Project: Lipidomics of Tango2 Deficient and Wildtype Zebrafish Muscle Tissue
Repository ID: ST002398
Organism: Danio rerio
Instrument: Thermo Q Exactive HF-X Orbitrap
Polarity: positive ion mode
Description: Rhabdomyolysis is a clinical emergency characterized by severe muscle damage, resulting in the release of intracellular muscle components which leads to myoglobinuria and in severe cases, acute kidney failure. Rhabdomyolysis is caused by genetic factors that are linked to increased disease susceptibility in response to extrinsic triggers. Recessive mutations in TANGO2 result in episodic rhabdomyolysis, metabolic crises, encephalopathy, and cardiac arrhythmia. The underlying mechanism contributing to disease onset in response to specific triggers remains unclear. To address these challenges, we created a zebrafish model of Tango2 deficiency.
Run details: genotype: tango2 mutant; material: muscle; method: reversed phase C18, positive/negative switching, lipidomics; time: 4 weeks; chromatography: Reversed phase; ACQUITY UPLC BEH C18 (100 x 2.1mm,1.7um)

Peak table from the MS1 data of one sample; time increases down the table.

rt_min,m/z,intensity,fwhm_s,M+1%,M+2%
1.20,1147.542,1.2e7,6,62,37
1.20,1087.604,7.8e6,8,55,29
1.20,1125.560,6.7e6,6,52,35
1.20,702.338,4.0e6,6,-,-
1.22,491.313,6.6e7,8,31,6
1.22,550.341,3.9e7,13,30,6
1.22,470.384,1.7e7,13,26,-
1.22,584.452,1.5e7,9,42,-
1.22,571.271,1.5e7,8,29,44
1.22,664.409,1.0e7,8,33,-
1.22,361.126,9.9e6,12,-,-
1.22,1103.578,9.8e6,6,49,32
1.22,493.204,9.3e6,13,21,20
1.22,1082.649,8.9e6,8,74,32
1.22,431.168,8.5e6,15,-,-
1.22,373.126,6.4e6,13,-,-
1.22,381.315,6.1e6,13,31,-
1.22,505.205,6.0e6,12,-,-
1.22,435.163,5.7e6,12,-,-
1.22,1179.489,5.4e6,5,56,-
1.22,429.153,4.9e6,13,-,-
1.22,433.184,4.7e6,15,-,-
1.22,563.246,4.7e6,14,-,-
1.22,497.293,4.5e6,12,40,-
1.22,618.436,4.4e6,9,-,-
1.22,1007.647,4.3e6,8,74,-
1.22,447.163,4.3e6,13,-,-
1.22,1141.532,3.9e6,8,63,49
1.22,570.437,3.9e6,8,-,-
1.22,299.089,3.8e6,13,-,-
1.22,355.115,3.8e6,13,-,-
1.22,387.142,3.8e6,10,-,-
1.22,375.142,3.7e6,13,-,-
1.22,567.240,3.7e6,9,-,-
1.22,985.665,3.6e6,8,-,-
1.24,345.131,1.8e7,13,-,-
1.24,419.168,1.6e7,15,19,-
1.24,475.194,1.3e7,15,22,-
1.24,533.236,1.0e7,13,27,-
1.24,357.131,9.2e6,15,18,-
1.24,415.173,9.2e6,15,22,-
1.24,477.210,8.3e6,15,24,-
1.24,471.200,8.2e6,15,23,-
1.24,487.194,8.1e6,13,19,-
1.24,531.221,7.6e6,15,-,-
1.24,549.231,7.4e6,13,24,-
1.24,413.157,7.1e6,15,-,-
1.24,489.210,7.0e6,15,31,-
1.24,545.237,6.8e6,15,-,-
1.24,607.272,6.4e6,12,-,-
1.24,589.262,5.9e6,15,30,-
1.24,551.246,5.8e6,12,25,-
1.24,397.162,5.7e6,15,-,-
1.24,473.215,5.6e6,16,-,-
1.24,591.277,4.8e6,15,35,-
1.24,529.242,4.7e6,15,-,-
1.24,513.211,4.6e6,15,-,-
1.24,359.147,4.5e6,13,27,-
1.24,473.179,4.5e6,16,-,-
1.24,547.252,4.4e6,15,-,-
1.24,527.226,4.4e6,15,28,-
1.24,647.303,4.3e6,13,-,-
1.24,287.089,4.3e6,13,-,-
1.24,663.298,4.2e6,12,-,-
1.24,501.210,4.2e6,16,-,-
1.24,605.257,4.0e6,13,39,-
1.24,343.115,4.0e6,13,-,-
1.24,561.231,3.9e6,14,-,-
1.24,587.246,3.9e6,13,-,-
1.24,443.168,3.9e6,15,-,-
1.24,619.272,3.9e6,10,-,-
1.24,371.147,3.9e6,15,-,-
1.24,427.172,3.8e6,15,-,-
1.24,543.221,3.8e6,15,-,-
1.24,372.244,3.8e6,4,-,-
1.24,529.206,3.8e6,15,-,-
1.24,369.131,3.7e6,15,-,-
1.24,601.262,3.7e6,15,-,-
1.24,445.184,3.6e6,15,-,-
1.26,515.226,7.4e6,15,-,-
1.26,457.183,6.8e6,15,-,-
1.26,455.204,4.4e6,16,-,-
1.26,457.220,4.4e6,13,-,-
1.26,455.263,4.1e6,11,-,-
1.26,327.120,3.9e6,13,-,-
1.26,699.405,3.8e6,15,46,-
1.28,471.237,2.7e7,12,28,11
1.28,433.281,1.4e7,13,24,-
1.28,341.136,4.9e6,13,-,-
1.28,383.331,3.8e6,8,-,-
1.30,401.157,1.1e7,15,20,-
1.30,403.173,9.8e6,15,20,-
1.30,517.242,6.7e6,16,33,-
1.30,461.215,4.3e6,15,25,-
1.30,329.136,4.1e6,15,-,-
1.33,459.199,1.2e7,15,23,-
1.33,385.162,7.1e6,15,20,-
1.35,443.204,5.7e6,15,-,-
1.37,502.244,6.2e6,11,32,-
1.37,441.188,5.8e6,16,23,-
